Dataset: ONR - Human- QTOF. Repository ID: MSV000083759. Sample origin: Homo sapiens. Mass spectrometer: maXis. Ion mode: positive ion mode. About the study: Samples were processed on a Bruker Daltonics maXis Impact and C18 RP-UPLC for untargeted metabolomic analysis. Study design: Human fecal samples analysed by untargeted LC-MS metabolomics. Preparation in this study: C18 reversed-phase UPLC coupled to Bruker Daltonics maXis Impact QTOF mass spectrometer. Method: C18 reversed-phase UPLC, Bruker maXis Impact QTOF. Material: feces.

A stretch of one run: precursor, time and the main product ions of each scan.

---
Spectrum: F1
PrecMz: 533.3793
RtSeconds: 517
m_z: [93.069, 119.084, 139.114, 181.085, 197.079, 207.063, 233.116, 234.122, 235.131, 239.125, 281.173, 309.204, 319.225, 320.225, 323.254, 347.252, 515.338, 530.350, 531.270, 531.328, 531.364, 533.377]
abundance: [6, 6, 6, 5, 5, 5, 40, 9, 5, 6, 17, 14, 7, 8, 9, 5, 5, 10, 9, 44, 74, 100]

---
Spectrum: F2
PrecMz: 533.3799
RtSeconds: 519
m_z: [109.066, 109.103, 137.059, 151.113, 163.150, 165.091, 165.127, 233.115, 234.119, 235.128, 239.126, 251.131, 253.137, 281.175, 309.207, 317.209, 321.232, 323.255, 530.356, 531.271, 531.361, 533.380]
abundance: [4, 5, 7, 4, 4, 5, 4, 40, 8, 6, 5, 5, 4, 12, 8, 4, 7, 9, 10, 9, 57, 100]

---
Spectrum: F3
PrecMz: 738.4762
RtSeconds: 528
m_z: [127.074, 133.097, 177.112, 251.127, 275.205, 277.183, 297.123, 377.233, 395.182, 419.229, 451.230, 455.214, 495.361, 535.341, 553.343, 677.389, 691.405, 721.504, 735.379, 735.466, 736.473, 738.473]
abundance: [3, 2, 3, 3, 3, 2, 2, 2, 2, 2, 2, 3, 2, 2, 3, 2, 3, 2, 2, 20, 16, 100]

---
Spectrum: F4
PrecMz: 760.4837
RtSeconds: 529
m_z: [107.047, 123.039, 133.088, 145.100, 149.095, 153.089, 159.083, 165.089, 209.156, 253.103, 315.142, 317.175, 349.273, 447.315, 451.233, 479.277, 485.289, 501.345, 647.416, 757.473, 758.482, 760.481]
abundance: [4, 4, 5, 4, 4, 5, 4, 4, 4, 5, 4, 6, 4, 4, 4, 4, 4, 4, 4, 27, 17, 100]

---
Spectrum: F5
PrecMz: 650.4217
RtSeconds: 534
m_z: [133.087, 335.256, 336.260, 337.105, 337.165, 337.263, 647.416, 647.468, 648.420, 648.465, 650.423]
abundance: [2, 88, 17, 3, 2, 3, 9, 13, 6, 5, 100]

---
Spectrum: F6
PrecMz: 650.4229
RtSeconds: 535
m_z: [107.084, 109.102, 125.098, 277.144, 317.206, 335.256, 336.259, 337.104, 337.261, 347.248, 367.176, 491.331, 505.334, 531.360, 611.436, 612.423, 612.915, 647.419, 647.464, 648.424, 648.475, 650.422]
abundance: [2, 2, 2, 1, 2, 62, 16, 1, 3, 2, 3, 2, 2, 1, 2, 2, 1, 13, 21, 8, 8, 100]

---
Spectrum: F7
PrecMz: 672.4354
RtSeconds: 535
m_z: [149.097, 181.089, 183.062, 193.085, 211.095, 228.147, 293.133, 315.193, 333.170, 349.158, 359.215, 365.192, 401.232, 403.264, 425.339, 427.363, 606.393, 655.407, 669.432, 670.374, 670.436, 672.436]
abundance: [7, 8, 7, 7, 12, 8, 8, 9, 7, 7, 30, 10, 7, 7, 9, 10, 9, 8, 46, 9, 31, 100]

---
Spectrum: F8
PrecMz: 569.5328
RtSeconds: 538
m_z: [95.083, 117.074, 121.103, 131.090, 170.154, 209.080, 271.116, 282.280, 283.279, 285.131, 299.238, 310.311, 311.311, 313.290, 317.253, 382.365, 531.321, 551.518, 566.371, 566.414, 567.386, 569.534]
abundance: [5, 5, 3, 6, 15, 3, 4, 5, 5, 4, 2, 3, 8, 4, 9, 4, 3, 12, 3, 4, 21, 100]

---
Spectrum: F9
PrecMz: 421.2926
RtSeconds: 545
m_z: [123.044, 159.119, 163.084, 177.094, 253.104, 265.167, 273.216, 322.148, 418.335, 419.120, 419.309, 419.346, 421.292]
abundance: [5, 6, 4, 4, 4, 5, 4, 4, 7, 5, 5, 8, 100]

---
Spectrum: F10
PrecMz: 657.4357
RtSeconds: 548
m_z: [117.037, 149.098, 209.077, 211.094, 246.169, 279.236, 327.228, 328.230, 333.169, 335.181, 359.211, 373.233, 375.212, 425.335, 469.331, 470.329, 483.352, 641.421, 641.470, 654.470, 655.447, 657.434]
abundance: [3, 2, 5, 6, 2, 2, 4, 2, 6, 2, 2, 8, 8, 3, 9, 3, 2, 3, 2, 10, 18, 100]

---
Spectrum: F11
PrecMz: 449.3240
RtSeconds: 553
m_z: [137.060, 184.947, 293.248, 327.220, 447.309, 449.323]
abundance: [3, 3, 3, 3, 10, 100]

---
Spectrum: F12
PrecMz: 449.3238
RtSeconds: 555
m_z: [429.344, 447.239, 447.307, 449.325]
abundance: [3, 4, 12, 100]

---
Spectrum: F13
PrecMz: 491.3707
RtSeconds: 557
m_z: [109.101, 123.041, 165.092, 166.095, 197.077, 205.125, 209.116, 210.120, 211.094, 211.123, 213.111, 347.249, 488.432, 489.274, 489.314, 489.346, 489.389, 491.369]
abundance: [6, 6, 76, 12, 27, 5, 100, 8, 21, 5, 5, 5, 6, 4, 11, 10, 10, 90]

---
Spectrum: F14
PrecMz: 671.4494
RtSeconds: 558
m_z: [123.041, 153.093, 179.106, 207.099, 209.079, 225.111, 269.139, 283.261, 307.153, 311.288, 361.168, 401.230, 419.228, 425.338, 427.357, 483.340, 637.445, 668.452, 669.316, 669.437, 669.528, 671.449]
abundance: [5, 3, 3, 4, 4, 5, 4, 3, 3, 5, 3, 4, 3, 7, 3, 10, 4, 9, 3, 14, 4, 100]

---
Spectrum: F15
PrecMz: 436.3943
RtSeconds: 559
m_z: [133.105, 137.061, 149.131, 151.076, 152.080, 191.109, 225.920, 335.147, 433.378, 436.394]
abundance: [1, 4, 2, 12, 2, 2, 2, 1, 2, 100]

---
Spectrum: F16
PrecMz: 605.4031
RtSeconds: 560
m_z: [85.063, 123.042, 125.101, 179.068, 191.073, 215.182, 219.101, 245.156, 249.110, 273.255, 327.224, 331.194, 347.149, 347.225, 449.321, 451.332, 492.336, 543.432, 602.435, 603.378, 603.419, 605.405]
abundance: [4, 5, 4, 6, 4, 4, 4, 5, 5, 3, 8, 4, 4, 4, 20, 4, 3, 4, 7, 23, 18, 100]

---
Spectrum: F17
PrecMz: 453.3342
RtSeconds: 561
m_z: [95.082, 123.079, 179.106, 219.099, 251.126, 335.253, 451.276, 451.339, 451.388, 453.334]
abundance: [5, 6, 6, 4, 4, 5, 5, 19, 9, 100]

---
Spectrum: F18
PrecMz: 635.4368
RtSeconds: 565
m_z: [137.058, 137.132, 167.103, 197.077, 277.141, 283.263, 284.265, 311.293, 327.235, 333.162, 353.196, 354.199, 393.186, 409.342, 441.337, 447.325, 448.327, 461.322, 632.429, 633.329, 633.433, 635.442]
abundance: [3, 4, 3, 3, 3, 12, 4, 12, 3, 3, 21, 4, 3, 3, 4, 24, 4, 3, 10, 4, 52, 100]

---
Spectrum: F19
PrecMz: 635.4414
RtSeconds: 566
m_z: [193.087, 195.098, 209.120, 223.095, 237.109, 249.153, 283.266, 284.267, 311.294, 351.178, 353.194, 354.200, 355.249, 411.355, 447.324, 448.326, 475.335, 589.406, 632.426, 633.152, 633.435, 635.444]
abundance: [4, 4, 4, 3, 4, 3, 15, 4, 18, 4, 26, 5, 3, 3, 25, 4, 5, 5, 10, 5, 38, 100]

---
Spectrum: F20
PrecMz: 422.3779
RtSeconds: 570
m_z: [81.074, 90.978, 146.981, 184.893, 251.123, 422.379]
abundance: [1, 3, 2, 2, 1, 100]

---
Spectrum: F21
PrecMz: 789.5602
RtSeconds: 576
m_z: [139.037, 149.100, 165.082, 185.073, 187.149, 221.078, 277.143, 307.153, 335.191, 361.193, 397.276, 405.291, 415.283, 447.243, 449.325, 490.257, 689.446, 786.526, 787.527, 789.559]
abundance: [5, 3, 5, 3, 3, 3, 3, 3, 4, 3, 5, 3, 5, 3, 8, 3, 4, 5, 32, 100]

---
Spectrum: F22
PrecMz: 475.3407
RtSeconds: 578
m_z: [97.065, 183.100, 187.073, 193.080, 195.096, 217.084, 219.100, 363.171, 462.409, 473.290, 473.340, 473.396, 475.337]
abundance: [23, 22, 17, 17, 20, 25, 30, 20, 29, 17, 52, 29, 100]

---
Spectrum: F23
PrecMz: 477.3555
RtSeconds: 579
m_z: [123.039, 137.057, 184.887, 333.274, 462.410, 463.412, 475.338, 475.379, 477.355]
abundance: [4, 7, 4, 4, 47, 12, 10, 7, 100]

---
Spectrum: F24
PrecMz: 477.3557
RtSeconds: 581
m_z: [181.082, 183.063, 184.886, 219.097, 363.175, 462.409, 463.413, 474.354, 474.413, 475.325, 475.365, 475.407, 477.355]
abundance: [5, 4, 6, 5, 6, 100, 22, 6, 4, 9, 7, 11, 82]

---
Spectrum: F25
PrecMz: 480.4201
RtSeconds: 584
m_z: [123.041, 181.088, 462.410, 463.413, 464.413, 477.354, 477.413, 478.357, 480.418]
abundance: [2, 2, 100, 34, 8, 34, 3, 20, 49]

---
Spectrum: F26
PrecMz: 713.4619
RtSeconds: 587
m_z: [95.086, 139.074, 195.102, 209.079, 211.095, 212.098, 237.111, 321.249, 401.229, 411.365, 413.258, 413.380, 621.439, 623.466, 624.399, 624.469, 625.476, 641.461, 710.461, 710.541, 711.509, 713.471]
abundance: [3, 2, 2, 2, 50, 7, 2, 3, 3, 2, 3, 2, 4, 100, 3, 44, 11, 2, 3, 2, 9, 7]

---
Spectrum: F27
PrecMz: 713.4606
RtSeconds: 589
m_z: [153.092, 167.107, 184.886, 209.080, 211.096, 321.238, 389.250, 401.218, 405.263, 414.298, 416.322, 623.465, 624.469, 625.474, 710.453, 710.513, 711.369, 711.464, 711.523, 711.581, 713.456]
abundance: [3, 3, 5, 4, 58, 7, 3, 4, 3, 4, 5, 100, 56, 11, 6, 4, 4, 8, 18, 3, 12]

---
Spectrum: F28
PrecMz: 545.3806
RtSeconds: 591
m_z: [249.111, 250.117, 298.345, 543.367, 543.410, 545.383]
abundance: [73, 9, 15, 13, 20, 100]

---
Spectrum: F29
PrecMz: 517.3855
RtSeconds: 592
m_z: [97.103, 119.088, 123.042, 163.076, 181.081, 184.891, 233.116, 235.132, 237.146, 261.146, 262.150, 263.155, 270.312, 284.817, 305.135, 473.323, 497.376, 514.405, 514.440, 515.373, 515.433, 517.381]
abundance: [3, 3, 6, 4, 4, 3, 13, 3, 4, 100, 16, 3, 3, 3, 3, 3, 4, 3, 4, 10, 4, 57]

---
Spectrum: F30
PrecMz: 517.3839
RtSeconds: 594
m_z: [93.071, 119.090, 123.040, 195.099, 233.116, 237.141, 242.849, 261.147, 262.153, 453.387, 514.456, 515.264, 515.326, 515.387, 517.383]
abundance: [5, 4, 7, 4, 8, 5, 6, 100, 13, 5, 6, 5, 5, 15, 64]

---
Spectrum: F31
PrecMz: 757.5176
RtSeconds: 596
m_z: [149.134, 201.165, 293.138, 409.358, 419.247, 501.260, 533.382, 754.494, 754.548, 754.622, 755.509, 757.516]
abundance: [3, 3, 3, 3, 3, 2, 3, 4, 4, 3, 11, 100]

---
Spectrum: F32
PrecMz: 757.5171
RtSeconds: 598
m_z: [80.947, 123.041, 124.088, 125.095, 177.162, 277.138, 414.297, 427.351, 503.300, 533.384, 639.456, 737.497, 754.458, 754.520, 755.525, 757.517]
abundance: [3, 5, 2, 2, 2, 2, 3, 2, 2, 4, 2, 3, 2, 4, 9, 100]

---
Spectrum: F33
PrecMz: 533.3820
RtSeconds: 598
m_z: [123.042, 140.070, 179.113, 184.889, 191.067, 195.107, 249.113, 251.161, 262.251, 282.281, 530.428, 531.383, 531.441, 533.382]
abundance: [1, 1, 1, 1, 1, 1, 2, 1, 1, 1, 1, 4, 2, 100]

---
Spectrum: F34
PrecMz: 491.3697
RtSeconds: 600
m_z: [123.083, 131.085, 149.095, 150.102, 161.098, 163.112, 173.097, 179.071, 195.101, 209.118, 476.424, 477.433, 488.304, 488.375, 488.415, 489.238, 489.351, 489.411, 491.371]
abundance: [5, 5, 10, 5, 8, 6, 7, 5, 6, 19, 16, 6, 5, 6, 14, 7, 17, 10, 100]

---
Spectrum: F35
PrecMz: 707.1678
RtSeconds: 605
m_z: [137.057, 223.064, 270.288, 301.062, 308.292, 309.296, 355.072, 356.069, 357.067, 358.069, 360.021, 372.104, 373.095, 431.088, 524.500, 703.462, 703.506, 704.495, 704.553, 705.451, 705.515, 707.169]
abundance: [3, 4, 2, 2, 3, 2, 3, 3, 6, 3, 2, 2, 2, 2, 5, 3, 5, 4, 2, 6, 10, 100]

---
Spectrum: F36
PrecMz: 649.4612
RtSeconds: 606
m_z: [153.137, 175.078, 184.891, 195.101, 211.093, 329.148, 347.222, 348.220, 349.200, 353.198, 357.279, 363.219, 367.208, 427.310, 447.326, 477.354, 478.357, 646.477, 647.330, 647.385, 647.452, 649.461]
abundance: [6, 6, 6, 9, 11, 7, 17, 13, 7, 11, 6, 6, 13, 6, 8, 8, 7, 23, 11, 8, 69, 100]

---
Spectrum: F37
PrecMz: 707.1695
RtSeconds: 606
m_z: [155.109, 223.062, 225.041, 300.059, 301.062, 308.295, 309.293, 341.018, 355.072, 356.067, 357.071, 359.025, 361.026, 371.107, 421.224, 429.080, 431.083, 703.512, 704.488, 705.417, 705.484, 707.169]
abundance: [1, 3, 1, 2, 3, 5, 2, 2, 3, 3, 6, 2, 1, 2, 2, 1, 2, 4, 5, 2, 11, 100]

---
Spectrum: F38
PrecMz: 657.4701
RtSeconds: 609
m_z: [123.041, 143.107, 145.100, 211.097, 215.178, 309.258, 337.255, 338.262, 347.218, 355.262, 356.268, 357.279, 399.214, 401.232, 402.233, 410.347, 411.361, 412.365, 637.509, 654.490, 655.459, 657.471]
abundance: [5, 5, 4, 6, 4, 8, 14, 5, 4, 18, 5, 6, 4, 14, 4, 4, 33, 9, 4, 5, 11, 100]

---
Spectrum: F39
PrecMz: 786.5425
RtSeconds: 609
m_z: [123.042, 181.092, 184.074, 184.883, 411.362, 477.358, 617.470, 618.475, 619.503, 717.507, 783.515, 783.558, 784.554, 786.541]
abundance: [2, 2, 3, 2, 2, 2, 3, 2, 2, 2, 4, 5, 4, 100]

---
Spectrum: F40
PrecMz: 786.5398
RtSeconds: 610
m_z: [175.135, 284.814, 326.135, 335.182, 392.258, 620.421, 719.524, 783.522, 784.182, 784.370, 784.541, 786.539]
abundance: [2, 3, 2, 2, 2, 2, 2, 4, 2, 2, 3, 100]

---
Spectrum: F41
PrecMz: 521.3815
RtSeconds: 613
m_z: [81.069, 163.069, 171.116, 211.097, 225.110, 226.115, 233.117, 234.120, 235.131, 236.134, 270.318, 319.197, 518.392, 519.295, 519.398, 521.381]
abundance: [4, 3, 3, 6, 72, 11, 15, 9, 19, 3, 3, 4, 8, 4, 17, 100]

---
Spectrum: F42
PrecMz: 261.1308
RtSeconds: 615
m_z: [161.100, 189.088, 261.131]
abundance: [6, 6, 100]

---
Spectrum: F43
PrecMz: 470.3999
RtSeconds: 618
m_z: [124.076, 438.374, 439.377, 440.383]
abundance: [4, 100, 38, 4]

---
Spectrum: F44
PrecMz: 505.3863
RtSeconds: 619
m_z: [195.099, 237.104, 502.396, 503.329, 503.369, 505.388]
abundance: [4, 3, 3, 7, 12, 100]

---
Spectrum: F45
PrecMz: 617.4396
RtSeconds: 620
m_z: [125.992, 289.944, 331.151, 331.956, 333.167, 339.250, 351.964, 353.957, 393.970, 395.969, 413.980, 415.972, 455.987, 457.983, 475.991, 477.991, 540.007, 541.007, 558.016, 614.451, 615.423, 617.439]
abundance: [6, 5, 6, 7, 17, 5, 6, 5, 19, 5, 12, 12, 14, 5, 20, 26, 95, 5, 26, 6, 10, 100]

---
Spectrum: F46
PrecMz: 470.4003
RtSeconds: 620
m_z: [110.063, 123.040, 123.118, 124.075, 125.017, 184.169, 421.366, 438.375, 439.376, 440.378]
abundance: [3, 2, 2, 3, 2, 2, 2, 100, 34, 6]

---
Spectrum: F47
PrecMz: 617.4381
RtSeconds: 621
m_z: [247.931, 289.945, 331.151, 331.954, 333.167, 333.952, 334.171, 351.957, 391.976, 393.972, 395.963, 413.978, 415.976, 455.989, 457.985, 475.993, 477.989, 540.006, 541.007, 558.017, 615.423, 617.438]
abundance: [3, 5, 3, 10, 14, 4, 3, 4, 4, 16, 3, 8, 8, 13, 3, 19, 27, 60, 3, 24, 12, 100]

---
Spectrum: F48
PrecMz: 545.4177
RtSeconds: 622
m_z: [261.146, 262.151, 263.127, 263.155, 543.395, 543.445, 545.415]
abundance: [100, 13, 3, 3, 4, 3, 54]

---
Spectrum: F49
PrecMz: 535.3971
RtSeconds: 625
m_z: [123.041, 133.101, 191.070, 193.082, 197.078, 209.116, 223.132, 224.135, 225.111, 239.126, 240.129, 265.105, 277.133, 282.279, 299.308, 365.158, 377.305, 469.337, 532.371, 533.275, 533.376, 535.398]
abundance: [1, 1, 1, 1, 1, 2, 2, 1, 14, 18, 4, 1, 1, 9, 1, 1, 1, 1, 8, 1, 6, 100]

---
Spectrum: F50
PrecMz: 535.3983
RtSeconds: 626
m_z: [82.945, 123.043, 147.116, 179.070, 184.888, 191.106, 223.133, 224.134, 225.111, 239.126, 240.127, 241.133, 279.154, 281.294, 282.279, 283.282, 363.788, 419.227, 532.370, 533.295, 533.376, 535.398]
abundance: [1, 2, 1, 1, 1, 1, 8, 1, 12, 25, 5, 1, 1, 1, 8, 1, 1, 1, 10, 1, 7, 100]

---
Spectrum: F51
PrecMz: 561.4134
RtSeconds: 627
m_z: [95.086, 107.085, 123.042, 123.080, 123.119, 217.104, 221.111, 249.108, 275.125, 277.141, 279.237, 282.277, 309.330, 310.315, 375.328, 433.264, 499.349, 558.457, 559.406, 559.475, 559.510, 561.413]
abundance: [3, 2, 2, 2, 2, 2, 2, 2, 4, 4, 2, 11, 4, 6, 2, 2, 2, 4, 13, 7, 6, 100]

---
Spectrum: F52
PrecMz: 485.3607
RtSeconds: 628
m_z: [109.103, 123.040, 137.057, 137.098, 181.083, 201.088, 202.091, 237.106, 439.409, 452.394, 483.255, 483.321, 483.397, 485.359]
abundance: [5, 6, 6, 5, 10, 78, 18, 6, 7, 15, 7, 6, 15, 100]

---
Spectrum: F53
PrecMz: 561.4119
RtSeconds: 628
m_z: [95.086, 109.098, 123.119, 185.131, 195.096, 237.111, 249.113, 267.270, 275.130, 276.128, 277.141, 279.235, 282.281, 303.192, 310.313, 327.143, 559.290, 559.356, 559.433, 559.469, 559.508, 561.412]
abundance: [2, 1, 2, 1, 1, 2, 2, 1, 6, 1, 4, 4, 4, 1, 4, 1, 1, 2, 7, 7, 4, 100]

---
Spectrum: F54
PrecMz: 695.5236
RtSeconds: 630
m_z: [123.080, 142.939, 149.134, 175.150, 181.086, 190.903, 215.185, 264.843, 267.158, 321.238, 322.246, 323.252, 348.251, 411.369, 414.301, 552.535, 629.427, 692.481, 692.579, 693.482, 693.518, 695.523]
abundance: [4, 5, 4, 4, 4, 9, 5, 4, 6, 26, 5, 5, 7, 5, 16, 8, 5, 13, 8, 21, 19, 100]

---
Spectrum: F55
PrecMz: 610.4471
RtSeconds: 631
m_z: [137.059, 164.920, 165.053, 167.070, 181.082, 197.081, 224.092, 225.076, 264.269, 282.279, 283.263, 317.176, 386.378, 387.381, 443.315, 580.434, 592.430, 593.437, 607.436, 607.542, 608.438, 610.447]
abundance: [5, 29, 5, 5, 6, 10, 22, 7, 14, 5, 9, 5, 15, 6, 6, 5, 9, 9, 22, 10, 7, 100]

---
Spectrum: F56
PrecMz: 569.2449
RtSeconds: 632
m_z: [123.043, 142.937, 145.101, 164.920, 166.918, 179.066, 209.079, 283.281, 285.136, 310.314, 311.313, 315.159, 316.155, 566.446, 566.623, 567.300, 567.446, 567.636]
abundance: [8, 9, 4, 100, 3, 3, 3, 5, 4, 6, 21, 32, 4, 3, 6, 4, 5, 3]

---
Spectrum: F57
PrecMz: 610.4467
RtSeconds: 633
m_z: [123.041, 162.907, 164.920, 165.053, 167.071, 179.072, 193.050, 197.080, 207.066, 208.096, 224.092, 225.095, 264.268, 317.168, 386.380, 387.382, 580.434, 592.442, 593.436, 607.440, 608.450, 610.446]
abundance: [4, 3, 11, 4, 5, 5, 5, 8, 4, 3, 27, 9, 14, 3, 13, 4, 3, 8, 6, 5, 4, 100]

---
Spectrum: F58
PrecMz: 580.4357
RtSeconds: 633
m_z: [142.938, 164.920, 167.072, 178.087, 194.082, 195.065, 195.084, 282.279, 284.296, 310.308, 324.292, 386.375, 387.385, 533.396, 562.430, 563.425, 564.543, 577.411, 577.476, 578.449, 578.665, 580.436]
abundance: [4, 13, 5, 4, 19, 6, 5, 10, 5, 5, 8, 12, 5, 4, 12, 7, 7, 4, 8, 6, 6, 100]

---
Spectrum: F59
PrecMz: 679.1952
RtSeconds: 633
m_z: [135.117, 142.939, 144.934, 160.951, 161.097, 164.917, 181.083, 197.080, 215.177, 262.855, 264.846, 267.122, 268.125, 347.220, 357.282, 395.284, 433.345, 511.280, 675.459, 675.487, 676.484, 677.475]
abundance: [4, 100, 6, 4, 4, 4, 3, 3, 4, 4, 20, 26, 3, 3, 6, 4, 4, 8, 4, 6, 21, 81]

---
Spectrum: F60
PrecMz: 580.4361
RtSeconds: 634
m_z: [137.060, 149.061, 164.921, 165.055, 167.070, 194.082, 195.065, 195.086, 282.278, 284.297, 324.290, 386.379, 387.376, 550.421, 562.425, 563.426, 564.534, 565.536, 577.475, 578.484, 578.660, 580.436]
abundance: [4, 5, 18, 5, 6, 27, 5, 6, 9, 6, 6, 16, 6, 4, 11, 6, 6, 5, 9, 7, 6, 100]

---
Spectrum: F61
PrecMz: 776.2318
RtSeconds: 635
m_z: [149.044, 223.065, 225.045, 281.051, 282.056, 285.012, 297.082, 299.060, 301.062, 341.020, 355.070, 356.071, 357.068, 359.033, 360.031, 361.026, 371.103, 372.106, 429.089, 430.091, 773.539, 774.553]
abundance: [14, 34, 19, 30, 13, 31, 14, 41, 15, 13, 100, 46, 24, 32, 17, 13, 50, 14, 29, 22, 30, 18]

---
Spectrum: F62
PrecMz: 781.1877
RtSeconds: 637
m_z: [149.050, 164.923, 167.056, 224.063, 225.044, 282.052, 285.010, 299.065, 301.063, 341.015, 355.069, 356.073, 357.064, 359.030, 360.031, 361.027, 431.087, 464.281, 777.540, 778.557, 779.566, 781.188]
abundance: [3, 7, 4, 4, 4, 4, 4, 10, 4, 5, 12, 11, 5, 4, 5, 5, 4, 5, 7, 5, 12, 100]

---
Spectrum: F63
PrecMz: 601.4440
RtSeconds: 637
m_z: [123.042, 315.155, 317.174, 318.176, 319.178, 321.238, 411.366, 412.366, 599.460, 601.445]
abundance: [3, 9, 100, 28, 2, 3, 9, 5, 10, 31]
